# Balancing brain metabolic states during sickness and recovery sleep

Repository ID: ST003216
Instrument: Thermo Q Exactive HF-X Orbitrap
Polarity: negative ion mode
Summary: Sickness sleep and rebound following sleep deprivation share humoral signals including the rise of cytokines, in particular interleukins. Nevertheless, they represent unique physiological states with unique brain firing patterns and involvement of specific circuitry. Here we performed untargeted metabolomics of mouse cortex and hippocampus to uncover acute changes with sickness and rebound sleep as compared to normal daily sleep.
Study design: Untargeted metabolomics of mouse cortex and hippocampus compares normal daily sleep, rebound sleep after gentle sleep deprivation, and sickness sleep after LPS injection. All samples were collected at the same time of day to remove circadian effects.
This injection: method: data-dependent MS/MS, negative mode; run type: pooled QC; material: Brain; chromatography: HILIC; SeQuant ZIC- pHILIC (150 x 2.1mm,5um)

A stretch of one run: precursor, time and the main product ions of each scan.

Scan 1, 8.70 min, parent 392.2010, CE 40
| m/z | rel. int. |
|---|---|
| 55.2360 | 14 |
| 63.2860 | 14 |
| 82.4000 | 15 |
| 84.5712 | 16 |
| 88.0402 | 100 |
| 94.6381 | 15 |
| 130.0618 | 84 |
| 131.0480 | 14 |
| 186.6184 | 17 |
| 228.3704 | 29 |
| 228.4039 | 18 |

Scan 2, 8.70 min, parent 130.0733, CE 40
| m/z | rel. int. |
|---|---|
| 88.0403 | 100 |

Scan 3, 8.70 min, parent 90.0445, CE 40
| m/z | rel. int. |
|---|---|
| 59.9670 | 4 |
| 72.9966 | 3 |
| 74.9907 | 68 |
| 81.9285 | 3 |
| 82.9707 | 3 |
| 90.0445 | 100 |

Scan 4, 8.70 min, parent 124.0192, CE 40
| m/z | rel. int. |
|---|---|
| 79.9573 | 100 |

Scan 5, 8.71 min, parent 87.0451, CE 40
| m/z | rel. int. |
|---|---|
| 59.0135 | 6 |
| 72.9929 | 9 |
| 73.0196 | 3 |
| 78.9589 | 30 |
| 87.0450 | 100 |

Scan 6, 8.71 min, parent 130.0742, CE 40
| m/z | rel. int. |
|---|---|
| 88.0403 | 100 |

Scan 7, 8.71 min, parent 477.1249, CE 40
| m/z | rel. int. |
|---|---|
| 78.9590 | 100 |
| 93.9567 | 24 |
| 96.9692 | 31 |
| 117.8346 | 27 |
| 127.9624 | 22 |
| 134.0076 | 25 |
| 148.0591 | 23 |
| 228.9315 | 36 |
| 228.9533 | 42 |
| 265.1723 | 25 |
| 304.2633 | 39 |
| 304.3004 | 45 |
| 346.0564 | 81 |

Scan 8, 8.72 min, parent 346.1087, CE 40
| m/z | rel. int. |
|---|---|
| 78.9590 | 100 |
| 96.9695 | 25 |
| 134.0471 | 17 |

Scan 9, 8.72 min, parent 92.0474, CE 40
| m/z | rel. int. |
|---|---|
| 59.9671 | 4 |
| 74.9907 | 14 |
| 75.9901 | 64 |
| 75.9943 | 9 |
| 92.0474 | 100 |

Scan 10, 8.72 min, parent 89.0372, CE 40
| m/z | rel. int. |
|---|---|
| 50.1679 | 58 |
| 50.9621 | 59 |
| 56.4460 | 68 |
| 59.0134 | 100 |

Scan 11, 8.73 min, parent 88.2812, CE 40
| m/z | rel. int. |
|---|---|
| 52.9950 | 100 |
| 53.5697 | 86 |
| 59.7459 | 86 |
| 67.5459 | 100 |
| 83.1475 | 94 |

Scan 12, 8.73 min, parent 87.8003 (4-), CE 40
| m/z | rel. int. |
|---|---|
| 53.0195 | 81 |
| 75.2060 | 88 |
| 161.0522 | 88 |
| 233.5312 | 100 |
| 280.0637 | 95 |

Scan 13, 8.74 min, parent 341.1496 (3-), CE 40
| m/z | rel. int. |
|---|---|
| 71.0135 | 5 |
| 88.0403 | 100 |
| 89.0242 | 6 |
| 130.0620 | 65 |
| 166.0541 | 7 |

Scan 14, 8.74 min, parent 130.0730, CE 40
| m/z | rel. int. |
|---|---|
| 88.0403 | 100 |

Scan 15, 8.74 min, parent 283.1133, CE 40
| m/z | rel. int. |
|---|---|
| 88.0403 | 100 |
| 112.0515 | 5 |
| 130.0620 | 39 |
| 241.0919 | 10 |
| 283.1134 | 7 |

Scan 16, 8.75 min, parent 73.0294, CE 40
| m/z | rel. int. |
|---|---|
| 59.0826 | 1 |
| 73.0294 | 100 |

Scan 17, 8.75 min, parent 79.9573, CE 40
| m/z | rel. int. |
|---|---|
| 55.6171 | 2 |
| 61.9880 | 3 |
| 65.4436 | 2 |
| 68.2834 | 2 |
| 71.4864 | 2 |
| 79.9573 | 100 |

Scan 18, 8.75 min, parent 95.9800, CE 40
| m/z | rel. int. |
|---|---|
| 69.0092 | 5 |
| 77.9695 | 100 |
| 95.9801 | 39 |

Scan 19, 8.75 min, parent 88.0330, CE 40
| m/z | rel. int. |
|---|---|
| 56.3668 | 97 |
| 58.0298 | 97 |
| 62.9522 | 95 |
| 63.1349 | 100 |

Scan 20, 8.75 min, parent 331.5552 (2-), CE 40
| m/z | rel. int. |
|---|---|
| 78.9589 | 33 |
| 96.9697 | 7 |
| 134.0470 | 100 |
| 158.9258 | 7 |
| 529.0617 | 6 |

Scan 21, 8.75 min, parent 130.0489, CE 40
| m/z | rel. int. |
|---|---|
| 88.0403 | 100 |

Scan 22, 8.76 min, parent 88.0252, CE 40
| m/z | rel. int. |
|---|---|
| 88.0403 | 100 |

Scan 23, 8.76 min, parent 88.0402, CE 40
| m/z | rel. int. |
|---|---|
| 68.0544 | 1 |
| 88.0403 | 100 |

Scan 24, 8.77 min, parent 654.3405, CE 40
| m/z | rel. int. |
|---|---|
| 63.0742 | 5 |
| 88.0403 | 76 |
| 130.0619 | 100 |
| 227.8724 | 25 |
| 252.2129 | 5 |
| 261.1329 | 33 |
| 304.2611 | 8 |
| 304.2933 | 8 |
| 391.3724 | 7 |

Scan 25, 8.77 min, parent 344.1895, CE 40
| m/z | rel. int. |
|---|---|
| 53.2730 | 52 |
| 72.6512 | 68 |
| 81.6116 | 52 |
| 232.7392 | 100 |
| 321.3955 | 57 |
| 339.8666 | 61 |

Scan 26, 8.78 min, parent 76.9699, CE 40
| m/z | rel. int. |
|---|---|
| 59.9670 | 2 |
| 59.9850 | 1 |
| 76.9700 | 100 |

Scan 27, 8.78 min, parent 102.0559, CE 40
| m/z | rel. int. |
|---|---|
| 52.3608 | 8 |
| 72.6278 | 6 |
| 73.0294 | 60 |
| 87.3493 | 7 |
| 102.0560 | 100 |

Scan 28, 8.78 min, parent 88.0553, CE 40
| m/z | rel. int. |
|---|---|
| 59.3367 | 84 |
| 73.0902 | 100 |
| 78.2950 | 78 |
| 84.2332 | 72 |

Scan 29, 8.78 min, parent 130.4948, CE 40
| m/z | rel. int. |
|---|---|
| 58.0578 | 5 |
| 88.0403 | 100 |
| 89.0439 | 10 |
| 110.0869 | 7 |

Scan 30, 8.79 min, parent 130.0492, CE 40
| m/z | rel. int. |
|---|---|
| 88.0403 | 100 |

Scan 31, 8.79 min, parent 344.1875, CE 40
| m/z | rel. int. |
|---|---|
| 64.9467 | 31 |
| 84.8680 | 38 |
| 168.9455 | 36 |
| 175.1771 | 35 |
| 225.1283 | 31 |
| 228.9013 | 100 |
| 238.7687 | 34 |
| 304.2766 | 60 |

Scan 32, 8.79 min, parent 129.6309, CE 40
| m/z | rel. int. |
|---|---|
| 88.0403 | 100 |

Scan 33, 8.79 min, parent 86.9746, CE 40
| m/z | rel. int. |
|---|---|
| 59.0136 | 24 |
| 72.9929 | 23 |
| 78.9590 | 100 |

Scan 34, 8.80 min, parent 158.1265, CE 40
| m/z | rel. int. |
|---|---|
| 57.5659 | 2 |
| 67.5865 | 2 |
| 78.9591 | 3 |
| 97.0657 | 3 |
| 146.7625 | 2 |
| 158.1267 | 100 |

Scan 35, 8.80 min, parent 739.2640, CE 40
| m/z | rel. int. |
|---|---|
| 60.9963 | 7 |
| 73.0932 | 6 |
| 78.9590 | 77 |
| 96.9695 | 20 |
| 134.0478 | 14 |
| 231.8940 | 9 |
| 346.0558 | 100 |
| 651.6854 | 7 |

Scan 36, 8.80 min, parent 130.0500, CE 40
| m/z | rel. int. |
|---|---|
| 88.0403 | 100 |

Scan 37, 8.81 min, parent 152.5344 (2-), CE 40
| m/z | rel. int. |
|---|---|
| 58.9957 | 4 |
| 74.0247 | 100 |
| 78.9589 | 19 |
| 86.0247 | 15 |
| 90.9235 | 6 |
| 99.0564 | 8 |
| 116.0172 | 5 |
| 122.0371 | 23 |
| 123.0404 | 4 |
| 125.0967 | 9 |
| 127.0511 | 7 |
| 128.0354 | 24 |
| 141.0672 | 7 |
| 143.0459 | 9 |
| 145.0614 | 5 |
| 191.7349 | 4 |
| 228.8988 | 10 |

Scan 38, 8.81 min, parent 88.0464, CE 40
| m/z | rel. int. |
|---|---|
| 64.3895 | 100 |
| 71.3775 | 92 |

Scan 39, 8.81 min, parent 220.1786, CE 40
| m/z | rel. int. |
|---|---|
| 55.0442 | 1 |
| 55.0469 | 1 |
| 148.0527 | 7 |
| 205.1232 | 30 |
| 220.1790 | 100 |

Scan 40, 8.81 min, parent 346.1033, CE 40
| m/z | rel. int. |
|---|---|
| 78.9590 | 100 |
| 96.9695 | 27 |
| 134.0471 | 18 |

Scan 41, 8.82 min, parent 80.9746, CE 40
| m/z | rel. int. |
|---|---|
| 62.9640 | 6 |
| 78.9590 | 100 |
| 80.9746 | 98 |

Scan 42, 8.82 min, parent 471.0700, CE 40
| m/z | rel. int. |
|---|---|
| 78.9590 | 100 |
| 84.0442 | 7 |
| 96.9692 | 21 |
| 124.0061 | 13 |
| 134.0468 | 18 |
| 135.1395 | 7 |
| 231.0674 | 10 |
| 289.2704 | 7 |
| 346.0559 | 65 |
| 353.8268 | 7 |
| 413.8080 | 7 |
| 427.7274 | 8 |

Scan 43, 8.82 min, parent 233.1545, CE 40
| m/z | rel. int. |
|---|---|
| 50.5444 | 2 |
| 50.6590 | 2 |
| 56.3455 | 2 |
| 73.3981 | 2 |
| 108.2165 | 2 |
| 152.3512 | 2 |
| 233.1546 | 100 |

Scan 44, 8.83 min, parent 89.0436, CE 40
| m/z | rel. int. |
|---|---|
| 51.8192 | 2 |
| 53.6113 | 2 |
| 54.6119 | 2 |
| 59.0134 | 3 |
| 89.0435 | 100 |

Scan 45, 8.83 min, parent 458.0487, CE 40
| m/z | rel. int. |
|---|---|
| 78.9589 | 100 |
| 96.9695 | 20 |
| 103.1135 | 11 |
| 134.0467 | 17 |
| 170.9925 | 11 |
| 212.8117 | 11 |
| 258.9142 | 11 |
| 304.2888 | 40 |
| 346.0557 | 71 |

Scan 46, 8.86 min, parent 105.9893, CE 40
| m/z | rel. int. |
|---|---|
| 59.9963 | 100 |
| 78.9589 | 19 |
| 105.9894 | 13 |

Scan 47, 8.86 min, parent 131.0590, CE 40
| m/z | rel. int. |
|---|---|
| 87.0453 | 23 |
| 88.0403 | 67 |
| 89.0436 | 100 |

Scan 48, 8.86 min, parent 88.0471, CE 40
| m/z | rel. int. |
|---|---|
| 51.5436 | 88 |
| 56.3388 | 100 |
| 81.6833 | 98 |

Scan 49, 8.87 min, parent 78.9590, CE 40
| m/z | rel. int. |
|---|---|
| 78.9590 | 100 |

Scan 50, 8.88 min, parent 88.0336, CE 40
| m/z | rel. int. |
|---|---|
| 75.5343 | 100 |

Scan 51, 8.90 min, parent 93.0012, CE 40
| m/z | rel. int. |
|---|---|
| 65.0396 | 34 |
| 73.0114 | 52 |
| 74.9907 | 100 |
| 76.9875 | 69 |
| 93.0013 | 42 |

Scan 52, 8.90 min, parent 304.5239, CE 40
| m/z | rel. int. |
|---|---|
| 51.9786 | 64 |
| 56.9742 | 64 |
| 113.0356 | 80 |
| 128.0350 | 100 |
| 156.9711 | 67 |
| 226.0802 | 86 |

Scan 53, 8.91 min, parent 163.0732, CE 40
| m/z | rel. int. |
|---|---|
| 72.0342 | 4 |
| 75.0127 | 6 |
| 78.9590 | 19 |
| 86.0453 | 7 |
| 87.0533 | 7 |
| 89.0428 | 2 |
| 100.0565 | 46 |
| 116.0516 | 4 |
| 116.0644 | 7 |
| 118.0802 | 14 |
| 127.0523 | 2 |
| 145.0498 | 36 |
| 145.0627 | 7 |
| 145.8907 | 3 |
| 163.0737 | 100 |

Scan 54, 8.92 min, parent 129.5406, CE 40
| m/z | rel. int. |
|---|---|
| 74.0248 | 7 |
| 88.0403 | 100 |

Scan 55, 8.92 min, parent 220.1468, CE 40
| m/z | rel. int. |
|---|---|
| 55.0362 | 1 |
| 148.0531 | 7 |
| 177.1267 | 2 |
| 205.1017 | 2 |
| 205.1233 | 29 |
| 220.1466 | 100 |

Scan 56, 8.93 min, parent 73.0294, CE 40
| m/z | rel. int. |
|---|---|
| 72.9930 | 2 |
| 73.0294 | 100 |

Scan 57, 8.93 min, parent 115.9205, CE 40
| m/z | rel. int. |
|---|---|
| 99.9257 | 45 |
| 115.9206 | 100 |

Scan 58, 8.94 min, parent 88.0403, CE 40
| m/z | rel. int. |
|---|---|
| 54.5208 | 2 |
| 55.3066 | 2 |
| 56.7629 | 2 |
| 69.5760 | 3 |
| 88.0403 | 100 |

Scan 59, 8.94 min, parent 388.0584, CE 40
| m/z | rel. int. |
|---|---|
| 109.9772 | 39 |
| 128.0356 | 63 |
| 143.0463 | 84 |
| 273.0976 | 44 |
| 306.0778 | 100 |
| 372.8320 | 39 |

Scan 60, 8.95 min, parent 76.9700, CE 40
| m/z | rel. int. |
|---|---|
| 56.9249 | 1 |
| 59.9671 | 2 |
| 62.1033 | 1 |
| 67.0581 | 1 |
| 76.9699 | 100 |

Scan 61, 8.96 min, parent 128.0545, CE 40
| m/z | rel. int. |
|---|---|
| 82.0294 | 100 |

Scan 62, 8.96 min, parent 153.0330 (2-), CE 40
| m/z | rel. int. |
|---|---|
| 51.4862 | 8 |
| 58.4040 | 6 |
| 63.1631 | 6 |
| 65.5453 | 6 |
| 74.0247 | 100 |
| 77.4780 | 6 |
| 81.5126 | 6 |
| 86.0247 | 8 |
| 128.0357 | 18 |
| 186.6549 | 8 |

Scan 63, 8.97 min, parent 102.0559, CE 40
| m/z | rel. int. |
|---|---|
| 73.0292 | 5 |
| 102.0560 | 100 |

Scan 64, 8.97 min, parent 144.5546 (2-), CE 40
| m/z | rel. int. |
|---|---|
| 58.0296 | 5 |
| 74.0247 | 12 |
| 82.0298 | 4 |
| 84.0454 | 22 |
| 101.0720 | 13 |
| 109.0406 | 38 |
| 125.0356 | 11 |
| 127.0512 | 100 |
| 128.0352 | 41 |

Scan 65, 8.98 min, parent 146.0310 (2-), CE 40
| m/z | rel. int. |
|---|---|
| 102.0560 | 100 |
| 128.0353 | 53 |

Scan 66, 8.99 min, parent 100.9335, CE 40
| m/z | rel. int. |
|---|---|
| 57.0343 | 19 |
| 84.0452 | 33 |
| 100.9333 | 100 |

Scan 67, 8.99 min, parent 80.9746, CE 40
| m/z | rel. int. |
|---|---|
| 62.9640 | 6 |
| 78.9590 | 100 |
| 80.9746 | 96 |

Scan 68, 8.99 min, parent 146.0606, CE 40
| m/z | rel. int. |
|---|---|
| 102.0560 | 100 |
| 128.0352 | 48 |

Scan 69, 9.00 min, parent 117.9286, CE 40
| m/z | rel. int. |
|---|---|
| 72.0087 | 1 |
| 74.0246 | 2 |
| 99.9256 | 1 |
| 100.9258 | 23 |
| 101.9240 | 3 |
| 117.9285 | 100 |

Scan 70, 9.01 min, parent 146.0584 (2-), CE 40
| m/z | rel. int. |
|---|---|
| 102.0560 | 100 |
| 103.0594 | 18 |
| 128.0353 | 48 |
| 129.0389 | 13 |

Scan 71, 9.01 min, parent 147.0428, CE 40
| m/z | rel. int. |
|---|---|
| 59.0135 | 4 |
| 87.0085 | 5 |
| 102.0561 | 31 |
| 103.0594 | 100 |
| 129.0389 | 69 |

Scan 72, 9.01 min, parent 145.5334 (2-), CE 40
| m/z | rel. int. |
|---|---|
| 102.0560 | 100 |
| 109.0408 | 7 |
| 127.0514 | 14 |
| 128.0353 | 58 |

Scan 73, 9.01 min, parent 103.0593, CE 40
| m/z | rel. int. |
|---|---|
| 57.0344 | 13 |
| 59.0137 | 5 |
| 67.0205 | 3 |
| 71.0496 | 4 |
| 103.0593 | 100 |

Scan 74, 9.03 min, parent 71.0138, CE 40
| m/z | rel. int. |
|---|---|
| 70.3090 | 4 |
| 71.0139 | 100 |
